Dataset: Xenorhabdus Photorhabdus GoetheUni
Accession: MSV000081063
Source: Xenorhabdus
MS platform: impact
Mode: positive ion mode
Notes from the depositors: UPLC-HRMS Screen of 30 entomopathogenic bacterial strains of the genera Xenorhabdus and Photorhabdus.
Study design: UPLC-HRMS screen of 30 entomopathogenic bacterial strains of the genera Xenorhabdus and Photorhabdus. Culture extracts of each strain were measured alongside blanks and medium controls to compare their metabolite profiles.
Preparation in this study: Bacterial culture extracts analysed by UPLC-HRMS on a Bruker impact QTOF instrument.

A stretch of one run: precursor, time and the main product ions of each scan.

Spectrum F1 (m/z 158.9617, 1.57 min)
98.0667 10
99.0535 10
102.0437 10
103.0539 34
104.0556 19
112.0742 12
112.0853 11
115.0538 35
116.0573 12
117.0653 11
120.0559 10
128.0561 13
128.9369 10
130.0636 100
131.0661 10
131.9563 12
131.9725 13
140.0514 13
144.0807 22
145.0834 11
146.0610 12
157.0780 10

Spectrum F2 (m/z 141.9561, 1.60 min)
95.9694 9
97.9684 32
103.0502 16
112.0197 13
113.0290 25
115.0522 100
116.0621 19
116.0757 6
116.9688 7
117.0667 48
126.9659 10
127.9778 13
128.0501 9
128.9358 13
131.9599 15
136.9879 7

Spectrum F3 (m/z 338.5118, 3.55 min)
95.0583 4
104.0508 9
110.0693 100
111.0714 7
120.0798 8
121.0821 4
129.1011 19
130.0852 16
136.0754 7
139.1225 5
147.0742 4
147.1119 15
168.1099 4
175.1026 4
184.1058 8
186.1278 7
217.1309 7
226.1277 7
226.1513 8
244.1644 27
274.1573 5
275.1510 4

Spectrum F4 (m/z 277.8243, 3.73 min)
95.0585 6
103.0194 31
103.0528 7
105.0334 13
105.0682 21
107.0478 14
110.0699 100
111.0720 9
115.0539 8
116.0696 12
118.0641 6
120.0794 71
121.0816 8
129.1005 35
130.0835 13
136.0749 16
144.1012 12
192.0929 11
201.0452 11
216.1046 7
220.0880 14
249.1326 6

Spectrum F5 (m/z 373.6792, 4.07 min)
110.0710 15
116.0699 14
120.0795 23
129.1006 44
130.0845 22
136.0742 7
139.0859 11
147.1118 33
167.0813 100
178.0482 19
195.0760 72
196.0803 11
211.1419 11
217.1326 34
218.1354 9
226.1545 17
244.1653 85
245.1272 12
245.1683 11
259.0739 14
264.1335 17
341.6833 9

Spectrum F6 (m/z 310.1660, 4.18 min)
101.1058 5
104.0510 93
105.0540 4
106.0470 4
120.0791 12
129.1013 18
130.0849 15
147.1115 28
165.0669 5
199.1142 5
217.1337 26
218.1370 6
226.1552 12
244.1649 100
245.1284 14
245.1675 16
286.1668 5
310.1666 6

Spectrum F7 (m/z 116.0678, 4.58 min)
101.0371 21
102.0438 22
103.0530 100
104.0568 18
105.0419 35
113.1057 12

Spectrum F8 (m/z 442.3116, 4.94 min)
97.0741 12
98.0815 5
99.0899 44
100.0744 10
116.0682 5
128.1054 27
129.1014 7
139.0965 21
141.1122 8
142.0965 11
156.1014 10
157.1074 6
195.1485 10
212.1760 11
237.1709 7
269.1853 5
367.2700 22
409.2914 57
410.2940 11
427.3021 100
428.3055 17
442.3122 53

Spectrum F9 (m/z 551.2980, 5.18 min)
129.1016 17
200.1388 61
213.1234 16
215.1384 43
225.1225 8
228.1342 25
257.1950 8
326.2072 29
341.7704 41
342.2719 27
342.7729 12
357.2980 13
360.1931 15
411.8803 27
412.3815 11
437.7358 100
438.2357 24
540.9154 15
546.9131 29
547.4166 52
547.9171 28
551.2994 23

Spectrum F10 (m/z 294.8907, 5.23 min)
95.0828 100
97.0993 43
109.0625 31
109.0993 76
110.0701 40
116.0674 79
120.0809 52
123.1152 29
126.0903 52
129.1003 99
130.0841 32
155.0803 37
171.1135 30
183.1120 35
229.0901 28
251.1507 34
257.1965 40
257.2527 28
269.2467 62
282.9320 30
291.3060 37
294.8928 100

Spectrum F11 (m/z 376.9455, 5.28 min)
116.0695 1
117.0683 2
129.0682 1
129.1009 10
131.0842 3
143.0846 1
185.1636 1
211.1469 1
257.1966 4
289.2162 1
294.8918 5
295.2268 2
314.2477 1
332.2579 2
343.1973 1
365.2678 4
365.9363 1
368.2674 1
370.9425 20
371.2757 16
371.9424 2
376.9462 100

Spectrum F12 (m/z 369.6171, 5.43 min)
95.0837 3
97.0993 4
116.0688 4
129.1011 38
213.1599 3
257.1971 11
269.7011 4
289.2175 4
294.8925 11
295.2264 5
298.2732 5
312.2288 4
326.2445 7
353.9385 6
354.2730 7
359.9477 35
360.2818 16
363.9477 5
365.9520 100
366.2864 54
366.9529 3

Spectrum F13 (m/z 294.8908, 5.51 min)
95.0837 41
97.0991 30
107.0845 21
109.0995 42
111.0783 12
119.0811 16
129.1005 88
135.0791 16
135.1147 16
151.0858 22
152.1055 22
153.1264 23
169.1348 14
170.1166 12
257.1969 37
283.9123 25
284.2492 20
288.1918 22
289.2162 17
289.2531 30
289.9217 11
294.8929 100

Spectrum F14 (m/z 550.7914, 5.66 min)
129.1012 5
136.0747 7
196.1333 4
213.0860 5
215.1393 3
217.1332 5
230.1134 100
231.1157 7
235.1441 13
245.1281 5
263.1386 9
316.1499 7
326.2432 7
337.2222 9
360.1890 4
365.2177 16
366.2211 4
385.2912 3
419.7283 6
420.2281 3
547.4196 3
550.7949 4

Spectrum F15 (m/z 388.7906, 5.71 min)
112.0853 33
114.0898 41
142.0850 100
143.0883 7
185.1646 18
196.1330 19
213.1595 27
220.1674 32
225.1707 29
227.1752 21
255.1704 19
276.7095 45
277.2112 13
282.7148 6
312.2279 7
326.2433 76
327.2464 14
333.2515 35
333.7529 14
340.2590 24
341.2616 4
388.7911 9

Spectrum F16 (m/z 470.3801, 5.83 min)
116.0686 59
120.0787 33
129.1018 100
142.0853 31
151.0842 32
174.1282 26
183.1485 20
213.1222 21
215.1385 22
231.1502 37
240.1701 25
252.1502 26
257.1977 30
259.1431 30
364.2880 28
370.2922 42
374.2925 22
385.2918 45
385.7914 25
441.8362 28
456.2443 79
467.2489 19

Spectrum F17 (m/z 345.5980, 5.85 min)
95.0840 17
97.1000 12
109.0977 13
129.1015 100
130.1043 12
135.1153 17
142.0848 11
227.1755 13
257.1976 62
273.7188 16
277.9697 83
278.2190 33
289.2146 20
290.2212 13
294.8923 100
295.2274 67
327.2742 12
336.2550 29
339.9232 14
340.2572 37
340.9269 37
341.2614 31

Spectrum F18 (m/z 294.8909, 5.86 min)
95.0836 7
101.1058 9
109.0998 6
117.0694 8
121.0990 5
129.1011 100
130.1048 6
131.0842 9
240.1694 7
257.1969 43
258.1980 6
266.2030 11
275.2069 9
286.2086 7
289.2170 18
291.8836 16
292.2173 5
294.8921 93

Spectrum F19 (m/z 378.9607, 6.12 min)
95.0837 2
109.0998 1
129.1010 16
130.1035 1
257.1969 5
294.8924 5
295.2263 3
338.3042 2
354.2708 2
358.9418 1
360.2745 1
364.9459 2
367.2838 2
372.9579 15
373.2910 11
373.9573 1
374.9608 3
375.2952 2
376.2873 1
376.7794 6
377.2804 4
378.9615 100

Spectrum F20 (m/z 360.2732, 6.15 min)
95.0836 7
109.0994 2
129.1008 24
180.9798 5
257.1968 8
282.2420 2
289.2153 2
294.8921 9
295.2268 7
346.2578 4
348.9297 3
349.9330 2
350.9299 5
351.2633 4
354.2707 18
354.9368 5
355.2728 2
355.9372 8
356.2704 4
360.2740 100

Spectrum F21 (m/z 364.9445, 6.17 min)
95.0834 8
109.0997 8
116.0687 7
129.1006 48
180.9801 6
257.1964 17
294.8911 13
295.2260 8
346.2581 8
350.9312 10
351.2635 8
354.2672 6
354.9371 14
355.2732 7
355.9364 14
358.9419 27
359.2733 18
360.2751 33
360.9430 34
361.2755 12
363.2694 6
364.9460 100

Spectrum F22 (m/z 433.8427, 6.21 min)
114.0897 8
142.0849 26
185.1645 7
196.1330 12
202.1911 39
203.1942 5
213.1594 12
220.1673 37
227.1750 7
255.1698 6
276.7095 72
277.2110 22
277.7124 4
326.2434 58
327.2466 11
333.2515 100
333.7527 37
334.2544 9
340.2589 10
389.7935 60
390.2946 26
390.7961 6

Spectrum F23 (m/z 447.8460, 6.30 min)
114.0898 30
142.0850 70
171.1491 13
185.1645 18
196.1333 11
199.1443 8
213.1593 36
225.1707 10
227.1750 13
255.1698 16
276.7098 15
312.2279 42
313.2307 8
326.2431 100
327.2462 18
333.2508 24
333.7528 7
340.2589 28
341.7705 7
389.7937 19
439.3269 12
447.8462 9

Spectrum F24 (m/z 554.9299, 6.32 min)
116.0691 19
129.1008 9
140.0673 4
155.0810 3
171.1491 5
199.1440 4
215.1390 4
229.1527 5
230.1131 4
247.1117 4
257.1953 4
326.2450 4
379.2944 5
401.7318 4
459.2654 11
459.7703 11
544.3965 4
544.9057 4
546.9260 4
552.4117 4
553.4093 6
554.9313 100

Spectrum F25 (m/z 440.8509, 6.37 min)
100.1103 18
114.0900 8
142.0850 24
185.1651 9
196.1328 7
202.1910 32
210.1486 6
213.1595 11
220.1674 17
227.1752 26
276.7094 27
277.2109 7
283.7171 35
284.2191 9
326.2433 38
327.2460 5
340.2594 100
340.7607 25
341.2622 12
396.8013 45
397.3024 20
439.3277 10

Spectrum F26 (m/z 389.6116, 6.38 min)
120.0793 23
129.1011 36
132.1006 22
188.1430 32
199.1435 15
227.1753 14
245.1652 12
273.1597 23
277.1543 48
283.7176 17
310.2734 16
347.2681 19
363.9472 14
369.9526 43
370.2883 15
372.9463 25
373.2784 18
374.9498 14
378.9499 100
379.2850 56
385.2925 43
385.7929 14

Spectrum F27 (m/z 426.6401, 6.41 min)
116.0691 10
129.1005 21
174.0547 28
312.2884 7
368.9498 8
369.2811 6
374.2896 33
374.9591 10
382.7791 10
383.2779 5
385.2899 6
391.2882 6
410.9652 7
416.9712 28
417.3036 12
418.9628 11
419.2987 13
422.9750 100
423.3079 47
423.9714 7
424.3047 20
424.9716 10

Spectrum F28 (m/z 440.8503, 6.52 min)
100.1101 18
114.0897 12
129.1005 13
142.0849 31
202.1912 29
213.1602 14
216.2065 26
220.1671 32
227.1751 29
276.7095 60
277.2112 21
283.7168 38
326.2432 65
327.2475 13
333.2516 71
333.7527 25
340.2594 100
340.7617 23
341.2624 12
396.8009 91
397.3027 39
439.3269 19

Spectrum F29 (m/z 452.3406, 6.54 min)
100.1100 5
112.0846 3
114.0899 19
142.0851 48
143.0884 3
185.1647 17
196.1325 5
213.1592 25
214.1630 4
227.1751 11
255.1699 11
276.7095 4
312.2278 4
326.2433 100
327.2461 15
333.2515 4
340.2592 21
341.2612 4
348.7780 9
357.2975 4
396.8009 4
439.3267 7

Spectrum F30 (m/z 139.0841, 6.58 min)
95.0670 8
96.0430 32
97.9511 7
99.0694 8
105.0426 7
106.0498 5
107.0336 7
107.0453 8
109.9707 6
110.0589 88
111.0605 13
111.0917 23
112.0585 5
112.0748 16
112.0875 11
115.0521 5
116.0454 7
120.0428 16
121.0637 5
122.0599 5
139.0856 100

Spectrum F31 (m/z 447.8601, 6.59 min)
100.1100 48
129.1008 12
142.0851 24
156.1007 12
202.1914 43
210.1490 14
213.1603 12
220.1677 17
227.1751 43
234.1830 13
276.7103 12
283.7177 40
290.7257 41
291.2277 16
326.2435 32
340.2592 70
341.2616 11
347.2674 100
347.7691 38
354.2744 18
403.8092 74
404.3118 31

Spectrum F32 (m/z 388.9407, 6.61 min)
95.0842 20
97.0999 17
129.1008 91
257.1967 31
310.2745 27
324.2883 15
326.2424 18
340.2582 16
369.9523 41
372.9472 29
373.2803 18
374.2845 18
378.9506 74
379.2836 24
379.9674 45
380.2979 19
383.2873 17
384.9625 29
385.2932 100
385.7937 28
386.2840 26
386.9578 23

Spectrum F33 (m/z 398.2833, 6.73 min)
116.0690 18
129.1008 100
231.0796 23
245.1861 17
257.1962 22
290.2250 23
326.2427 21
374.2894 62
374.9590 27
376.7803 13
378.2870 16
378.9597 21
383.9568 37
384.2882 17
385.2919 43
385.7924 17
388.2969 14
392.3014 24
394.2855 41
394.9471 13
395.9634 19
396.2933 22

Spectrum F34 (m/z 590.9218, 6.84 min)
116.0687 50
129.0999 31
215.1387 41
230.1132 60
257.2003 19
344.1786 18
554.4232 28
554.9320 30
560.9308 19
561.4329 20
567.9201 90
568.4242 65
568.9288 84
569.4251 56
569.9365 22
581.9546 33
582.4541 41
587.8000 28
588.3049 43
588.4354 21
588.9448 56
590.9220 100

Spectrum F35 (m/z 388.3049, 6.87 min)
95.0838 2
129.1010 10
220.1670 1
257.1971 3
294.8911 3
295.2271 2
326.2437 1
369.9523 2
374.2888 2
374.9525 2
376.7792 3
378.2855 2
378.7839 2
382.3015 9
382.9680 4
383.9667 2
384.3024 9
384.9680 2
385.2925 18
385.7934 7
386.2947 2
388.3053 100

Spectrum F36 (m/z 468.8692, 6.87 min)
100.1102 68
114.0898 27
128.1056 11
142.0853 61
156.1007 21
185.1646 18
199.1803 11
210.1483 7
213.1597 31
227.1751 27
255.1702 8
269.1860 15
326.2437 76
327.2473 15
340.2596 100
341.2618 18
354.2746 34
355.2792 6
362.7934 12
453.3434 8
467.3576 9
468.8699 31

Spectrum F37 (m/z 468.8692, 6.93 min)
100.1102 49
114.0894 23
128.1058 7
129.1010 10
142.0850 62
156.1011 11
185.1644 16
199.1799 13
213.1590 20
227.1752 30
255.1700 9
269.1854 9
326.2435 70
327.2464 9
340.2586 100
341.2617 20
354.2740 26
355.7860 7
362.7942 13
453.3434 8
467.3584 9
468.8698 32

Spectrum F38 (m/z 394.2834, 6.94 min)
129.1009 23
257.1972 6
304.2222 5
312.2882 5
364.2868 16
364.9532 5
370.2897 47
370.9583 12
373.9510 14
374.2892 17
376.7810 5
379.2876 3
379.9556 21
380.2900 6
383.9566 4
385.2920 20
385.7945 7
388.2799 5
390.2794 8
390.7785 5
392.2885 7
394.2850 100

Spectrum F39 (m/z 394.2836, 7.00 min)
129.1010 19
257.1966 6
276.7096 9
312.2884 8
326.2427 7
333.2515 8
364.2859 17
369.9517 5
370.2899 40
370.9579 8
373.9523 11
374.2885 14
378.9500 6
379.2859 5
379.9563 16
383.9533 5
385.2919 22
385.7919 7
388.2812 8
390.7759 7
392.2827 12
394.2849 100

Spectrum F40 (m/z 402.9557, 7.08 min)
129.1010 21
220.1660 6
340.2594 6
372.9571 9
373.2917 6
374.9623 16
375.2957 15
378.2878 7
378.9609 42
379.2957 31
382.2895 10
384.2935 13
385.2921 19
385.7927 7
388.2939 45
388.9614 11
390.7755 6
398.9571 32
399.2904 69
399.7915 15
400.2918 9
402.9568 100

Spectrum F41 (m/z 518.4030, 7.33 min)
114.0894 6
129.1002 4
142.0850 25
185.1652 5
196.1320 3
213.1593 16
227.1750 7
255.1690 5
269.1859 3
326.2436 100
327.2462 15
340.2597 18
341.2620 3
354.2747 6
412.3294 4
439.3280 9
453.3431 6
467.3570 5
518.4052 7

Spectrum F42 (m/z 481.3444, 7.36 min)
114.0897 33
129.1006 5
142.0849 100
143.0884 8
185.1646 20
196.1321 5
213.1596 29
227.1749 24
255.1701 18
276.7097 4
326.2432 96
327.2467 16
340.2588 28
341.2628 6
375.2694 12
375.7699 5
410.2784 8
439.3270 9
453.3422 6
481.3461 40

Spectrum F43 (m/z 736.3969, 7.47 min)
100.1100 33
142.0850 6
185.1644 5
196.1329 9
210.1476 10
213.1592 13
227.1746 6
326.2429 17
340.2591 100
341.2612 11
453.3431 44
454.3467 7
566.4261 34
567.4295 7
736.3997 22

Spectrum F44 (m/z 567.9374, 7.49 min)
114.0895 6
142.0852 18
185.1645 8
196.1340 5
213.1594 15
227.1747 5
326.2433 100
327.2468 21
340.2594 18
341.2622 3
439.3269 14
440.3309 4
453.3429 10
566.4261 5
567.9324 5

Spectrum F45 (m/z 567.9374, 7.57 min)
100.1104 6
114.0891 5
133.0842 5
142.0849 16
159.0908 4
185.1644 7
196.1327 6
199.1801 4
213.1586 11
214.1634 3
227.1752 8
326.2433 100
327.2466 22
340.2595 29
341.2628 7
395.1713 7
439.3266 16
440.3293 5
453.3429 14
494.2390 7
552.4137 4
566.4279 4

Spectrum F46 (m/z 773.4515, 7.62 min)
126.0539 9
130.0638 16
159.0921 52
175.0860 16
187.0866 12
201.1241 10
245.1862 18
270.1239 10
278.1137 20
312.1338 39
328.1288 14
395.1720 66
396.1744 13
399.1674 13
413.1816 33
494.2400 100
495.2433 19
498.2344 10
512.2510 51
513.2525 11
625.3329 11
665.3264 14

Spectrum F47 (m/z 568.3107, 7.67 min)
110.0949 7
114.0536 9
116.0692 24
130.0639 7
141.1008 7
144.0796 8
154.0851 13
159.0916 53
170.0600 14
239.1752 64
240.1776 8
257.1284 11
267.1699 47
269.1494 36
285.1230 100
286.1270 19
300.1703 7
302.1494 67
303.1532 13
453.2493 12
455.2282 7
568.3125 9

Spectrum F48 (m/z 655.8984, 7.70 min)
129.1003 15
133.0836 12
187.1077 14
213.1595 19
300.1917 19
302.1497 10
312.2285 100
313.2303 13
326.2430 66
328.1856 63
329.1823 55
425.3111 78
426.3148 11
441.2712 53
442.2666 34
538.3946 52
539.3983 9
554.3542 21
555.3517 14
570.3524 10
654.2873 37
655.8998 13

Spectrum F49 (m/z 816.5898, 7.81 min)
100.1096 4
142.0847 6
185.1638 5
196.1328 21
199.1804 5
210.1483 8
213.1596 15
227.1750 11
326.2430 100
327.2466 17
340.2589 81
341.2620 14
439.3273 35
440.3298 8
453.3425 44
454.3456 11
552.4127 8
566.4264 21
567.4289 9
679.5092 11
811.4395 14
812.4418 17

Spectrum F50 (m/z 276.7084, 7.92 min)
100.0734 8
105.0667 4
114.0896 62
122.0921 3
129.1000 3
142.0850 8
150.1285 100
151.1287 5
154.1236 4
164.1254 7
169.1476 7
182.1178 9
185.1649 57
186.1671 8
196.1335 32
197.1353 4
213.1595 34
214.1622 5
220.1671 18

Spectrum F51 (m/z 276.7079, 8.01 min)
104.0476 4
114.0901 20
117.0699 6
139.0856 9
142.0849 5
150.1287 33
174.0543 21
185.1646 27
186.1655 6
188.0688 5
189.0786 36
196.1321 16
203.0864 8
205.1010 8
213.1600 25
214.1643 7
220.1122 26
220.1678 8
221.1149 4
230.0972 5
248.1067 100
249.1094 5

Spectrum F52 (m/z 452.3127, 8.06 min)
105.0310 4
129.1003 13
193.1012 7
221.0954 11
249.0913 4
310.2735 5
312.2885 9
324.2876 6
326.2423 6
377.9204 7
441.3095 5
442.3086 11
442.9780 5
446.3097 15
446.9805 28
447.3145 25
447.9837 6
448.3119 42
448.9806 20
449.3136 9
450.3140 7
452.3124 100

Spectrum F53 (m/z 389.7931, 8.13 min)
95.0830 6
100.1101 8
114.0893 9
129.1010 25
142.0848 12
149.0214 8
150.1288 6
151.0853 8
185.1639 11
196.1319 14
213.1598 22
220.1674 31
221.1684 11
227.1743 12
235.1801 7
276.7115 19
283.7171 9
326.2436 100
326.7462 23
327.2455 25
340.2591 15
388.2899 7

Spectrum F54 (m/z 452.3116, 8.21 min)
100.1105 23
129.1011 11
196.1329 8
210.1481 32
213.1585 9
227.1747 5
241.1900 5
310.2753 5
312.2881 11
340.2592 74
341.2632 20
439.3213 5
442.3093 9
442.9772 8
446.3090 14
446.9822 31
447.3135 27
447.9822 8
448.3121 31
448.9797 15
450.3109 7
452.3128 100

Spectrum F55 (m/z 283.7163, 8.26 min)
100.1102 100
114.0898 54
115.0916 6
128.1066 7
130.0643 4
142.0843 11
150.1286 28
157.1369 70
182.1176 8
185.1653 21
196.1330 30
199.1797 26
200.1815 6
210.1487 20
213.1598 21
214.1615 5
220.0875 6
227.1740 40
240.2321 22
241.2353 8
243.1759 4
255.1725 5

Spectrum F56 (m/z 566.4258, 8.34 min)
102.0657 20
114.0895 8
124.0786 13
129.0996 6
133.0838 18
142.0857 9
146.0925 9
177.1124 9
185.1650 16
196.1333 25
210.1482 85
211.1530 11
213.1587 15
227.1749 13
241.1900 7
326.2437 100
327.2461 19
340.2590 14
439.3264 17
440.3356 10
453.3462 18
566.4263 51

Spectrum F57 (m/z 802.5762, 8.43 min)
133.0844 34
142.0844 16
177.1134 12
196.1318 28
201.1578 10
227.1759 13
229.1546 12
284.1976 14
302.1517 12
310.2122 19
326.2443 34
328.2213 12
340.2584 21
342.2375 100
343.2390 12
360.1917 14
439.3301 14
441.3063 11
455.3223 47
456.3250 19
568.4057 20
681.4933 11

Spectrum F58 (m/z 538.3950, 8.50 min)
102.0662 20
129.1006 56
133.0842 39
177.1120 22
189.0549 21
193.0997 19
196.1330 32
220.1682 60
221.0967 31
229.1544 21
235.1790 56
276.7094 81
277.2107 36
326.2436 79
333.2511 100
333.7531 37
439.3284 21
446.9743 19
447.3188 22
452.9846 45
453.3208 34
509.3349 27

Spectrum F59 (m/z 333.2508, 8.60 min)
114.0896 22
129.1006 9
142.0851 28
150.1287 30
164.1277 5
185.1644 16
196.1329 30
197.1359 4
213.1595 29
214.1641 4
220.1671 96
221.1698 4
227.1742 6
255.1699 5
276.7099 58
277.2103 18
277.7134 4
326.2433 100
327.2473 20
333.2545 7

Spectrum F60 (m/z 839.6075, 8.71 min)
133.0857 5
142.0845 7
185.1639 6
196.1326 19
213.1597 18
227.1757 9
326.2439 100
327.2456 19
340.2591 28
341.2628 5
439.3274 51
440.3315 13
453.3436 13
454.3443 4
552.4120 24
553.4142 7
566.4290 9
679.5120 9
680.5142 4
680.8643 6
681.3656 4
681.8647 5

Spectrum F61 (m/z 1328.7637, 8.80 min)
119.0843 14
133.0847 6
135.0779 4
326.2428 7
329.1836 4
415.2124 12
437.1923 23
438.1992 4
439.3288 8
483.3177 4
497.1536 4
505.1090 7
505.6683 4
568.4119 6
596.4009 6
678.9805 6
681.4865 4
691.9674 4
705.9865 4
710.8898 4
712.3968 4
1328.7657 100

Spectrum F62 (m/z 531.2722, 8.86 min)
101.0578 10
102.0664 35
103.0721 10
109.0738 11
116.0818 12
118.0839 9
119.0837 100
120.0865 15
124.0791 25
129.0995 18
130.1038 7
131.0703 8
131.0862 10
133.0630 8
133.0843 53
138.0970 9
146.0922 15
147.1015 10
177.1120 18
326.2442 7
340.2599 7
446.3466 14

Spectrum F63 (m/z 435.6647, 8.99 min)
119.0841 48
129.1012 19
326.2434 18
369.2856 37
373.2847 48
376.7800 28
415.2091 17
419.0043 23
419.3416 16
420.3357 70
420.6711 69
421.0052 41
424.3366 100
424.6707 51
425.0077 85
425.3438 53
425.6766 25
431.6639 65
431.9998 68
432.3351 42
432.6668 19
435.6685 84
